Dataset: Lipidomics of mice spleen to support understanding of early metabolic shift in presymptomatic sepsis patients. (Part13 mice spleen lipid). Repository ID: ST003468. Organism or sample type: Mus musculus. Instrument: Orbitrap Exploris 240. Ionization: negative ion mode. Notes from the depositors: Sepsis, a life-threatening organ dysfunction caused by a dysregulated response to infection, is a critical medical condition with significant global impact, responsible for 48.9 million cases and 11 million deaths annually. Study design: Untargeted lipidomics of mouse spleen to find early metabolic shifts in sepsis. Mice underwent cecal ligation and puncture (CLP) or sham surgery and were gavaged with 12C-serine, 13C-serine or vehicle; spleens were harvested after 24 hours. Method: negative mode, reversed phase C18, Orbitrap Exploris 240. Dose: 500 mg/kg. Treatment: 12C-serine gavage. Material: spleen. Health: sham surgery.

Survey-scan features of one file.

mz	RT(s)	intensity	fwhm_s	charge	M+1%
769.148	376	2.6e5	5	1	52
790.072	376	1.2e5	5	-	-
855.053	377	1.2e5	6	-	-
203.074	377	2.9e5	7	-	-
598.118	377	2.4e5	7	-	-
868.048	377	2.1e5	7	1	84
849.120	377	1.8e5	6	-	-
768.188	377	1.8e5	6	-	-
879.078	377	1.1e5	4	-	-
755.175	378	5.2e5	6	1	50
771.147	378	4.6e5	6	1	69
1369.350	378	4.0e5	4	1	51
816.071	378	3.5e5	7	1	66
1367.352	378	2.9e5	5	1	99
775.066	378	2.9e5	6	-	-
841.071	378	2.4e5	7	1	49
744.152	378	2.3e5	6	-	-
813.192	378	2.0e5	7	-	-
769.189	378	1.6e5	7	1	61
846.010	378	1.6e5	7	-	-
886.053	378	1.3e5	7	-	-
857.057	378	1.1e5	9	-	-
848.008	378	1.1e5	6	-	-
831.043	379	4.2e5	7	1	74
806.042	379	3.3e5	7	1	62
870.046	379	2.9e5	5	1	46
742.155	379	2.8e5	7	-	-
871.535	379	2.5e5	6	1	59
639.128	379	2.4e5	5	1	48
753.541	379	2.2e5	4	-	-
743.153	379	2.2e5	5	-	-
766.095	379	1.6e5	7	-	-
844.149	379	1.5e5	5	1	61
767.095	379	1.3e5	6	-	-
854.051	379	1.3e5	5	-	-
320.886	379	1.0e5	12	-	-
773.068	379	2.5e5	6	1	62
832.117	379	2.2e5	7	1	69
321.904	379	1.7e5	5	-	-
843.541	379	1.7e5	5	-	-
843.151	379	1.6e5	5	-	-
929.132	379	1.1e5	5	-	-
818.157	380	8.7e5	6	-	-
894.547	380	3.5e5	7	-	-
956.518	380	1.8e5	7	-	-
229.874	380	1.5e5	16	-	-
683.211	380	1.4e5	6	-	-
842.148	380	1.1e5	5	-	-
856.054	380	1.0e5	7	-	-
819.154	381	7.7e5	5	1	47
727.107	381	6.4e5	6	1	57
953.051	381	6.1e5	6	-	-
893.155	381	5.2e5	6	1	64
942.022	381	3.0e5	5	1	71
855.131	381	2.2e5	5	1	71
1028.050	381	1.8e5	7	1	74
1008.150	381	1.3e5	6	-	-
843.068	381	1.1e5	7	-	-
954.048	381	6.9e5	6	1	56
933.125	381	6.8e5	6	1	77
952.051	381	5.6e5	7	-	-
944.020	381	3.6e5	7	1	77
964.076	381	1.9e5	8	-	-
885.550	381	1.6e5	5	-	-
1020.020	381	1.4e5	5	-	-
1024.505	381	1.4e5	5	-	-
853.134	382	1.9e5	6	1	84
895.552	382	1.8e5	6	-	-
880.154	382	1.8e5	5	1	82
1009.131	382	1.7e5	7	1	85
931.146	382	1.7e5	7	1	87
816.531	382	1.3e5	7	-	-
1018.019	382	1.1e5	5	1	70
221.025	383	2.7e5	18	-	-
812.544	383	2.3e5	7	1	49
1007.149	383	1.3e5	7	-	-
239.949	383	1.1e5	15	-	-
223.839	383	1.0e5	10	-	-
784.513	383	1.3e5	7	1	60
346.017	383	1.0e5	16	-	-
299.002	384	2.1e5	16	-	-
221.889	384	1.2e5	10	-	-
204.974	384	1.1e5	10	-	-
504.135	384	1.0e5	9	-	-
219.845	384	6.7e5	12	-	-
215.868	384	2.6e5	15	-	-
712.492	384	1.9e5	8	1	39
502.137	384	1.6e5	14	-	-
263.889	384	1.2e5	15	-	-
207.837	385	4.2e5	12	-	-
205.840	385	4.0e5	10	-	-
341.049	385	2.6e5	19	-	-
217.866	385	2.0e5	9	-	-
255.822	385	1.8e5	12	-	-
229.920	385	1.5e5	10	-	-
209.834	385	1.3e5	14	-	-
303.939	385	1.2e5	16	-	-
219.892	385	1.0e5	8	-	-
221.842	386	4.3e5	10	-	-
492.108	386	1.2e5	7	-	-
261.892	387	2.0e5	13	-	-
494.106	387	1.2e5	12	-	-
257.819	388	2.0e5	15	-	-
248.900	389	1.4e5	18	-	-
832.120	390	2.5e5	5	-	-
841.071	390	5.6e5	7	-	-
806.041	390	4.1e5	6	-	-
833.120	390	3.6e5	5	-	-
824.060	391	7.3e5	6	-	-
831.043	391	5.1e5	5	1	83
896.082	391	3.2e5	3	-	-
846.012	391	2.5e5	3	-	-
842.072	392	5.6e5	5	1	67
834.117	392	4.7e5	5	1	64
1423.260	392	3.3e5	4	-	-
783.099	392	3.0e5	3	-	-
816.070	392	8.7e5	6	1	61
832.091	392	6.8e5	7	1	32
661.109	392	6.4e5	6	1	64
754.177	392	6.0e5	5	-	-
807.040	392	4.1e5	3	-	-
876.574	392	4.1e5	8	-	-
742.155	392	3.9e5	6	1	61
1421.261	392	3.1e5	5	-	-
774.143	392	2.3e5	5	-	-
227.496	392	2.1e5	8	-	-
752.159	393	5.2e5	7	1	39
201.071	393	5.0e5	6	-	-
777.064	393	4.7e5	6	-	-
783.060	393	3.9e5	3	-	-
813.194	393	2.7e5	6	-	-
878.076	394	7.6e5	5	1	65
771.146	394	7.6e5	6	1	68
203.074	394	6.5e5	7	-	-
826.099	394	5.9e5	6	1	83
849.120	394	3.9e5	7	1	72
227.491	394	3.1e5	4	-	-
567.089	394	2.8e5	9	-	-
842.146	394	5.7e5	7	-	-
843.147	394	5.5e5	7	1	66
863.162	394	3.5e5	7	-	-
502.859	394	2.2e5	13	-	-
594.060	395	6.4e5	6	-	-
611.132	395	4.4e5	7	1	59
555.231	396	2.9e5	3	-	-
551.186	397	6.2e5	7	-	-
590.197	397	3.6e5	7	-	-
592.193	397	3.2e5	7	-	-
808.533	397	1.8e5	5	-	-
572.196	397	1.8e5	5	-	-
569.195	398	7.1e5	6	1	32
803.104	398	3.9e5	20	-	-
440.889	398	3.8e5	14	-	-
804.105	398	3.7e5	7	1	78
552.181	398	2.2e5	5	-	-
624.205	398	1.9e5	5	-	-
788.545	398	1.8e5	5	-	-
597.304	398	1.3e5	6	-	-
545.196	398	1.3e5	5	-	-
446.906	398	1.1e5	5	-	-
242.943	398	5.5e5	41	-	-
599.228	398	3.1e5	5	-	-
378.918	398	2.4e5	7	-	-
508.876	398	2.2e5	6	-	-
434.872	398	2.0e5	7	-	-
241.946	398	1.5e5	6	-	-
215.868	399	6.3e5	7	-	-
311.169	399	5.2e5	9	1	24
590.333	399	4.7e5	7	-	-
288.937	399	3.9e5	8	-	-
248.849	399	2.4e5	4	-	-
570.846	399	2.2e5	6	-	-
343.994	399	1.9e5	7	-	-
514.275	399	1.8e5	5	1	44
227.894	399	1.4e5	6	-	-
940.576	399	1.4e5	2	1	52
598.230	399	1.1e5	5	-	-
321.904	399	1.0e5	7	-	-
420.841	399	9.9e4	3	-	-
421.226	400	5.3e5	5	1	30
249.978	400	5.2e5	8	-	-
610.253	400	4.9e5	5	1	32
217.866	400	4.5e5	7	-	-
239.949	400	4.0e5	9	-	-
544.194	400	3.7e5	7	-	-
531.350	400	3.6e5	5	1	25
486.280	400	2.9e5	3	-	-
310.931	400	2.6e5	25	-	-
560.212	400	2.3e5	6	1	21
530.270	400	2.1e5	4	-	-
953.122	400	2.0e5	6	1	88
485.273	400	1.9e5	4	-	-
931.678	400	1.8e5	5	1	75
575.356	400	1.6e5	5	-	-
887.670	400	1.6e5	5	1	79
246.852	400	1.4e5	5	-	-
604.220	400	1.4e5	5	-	-
609.258	400	1.2e5	5	-	-
566.247	400	1.2e5	3	-	-
250.847	400	1.0e5	6	-	-
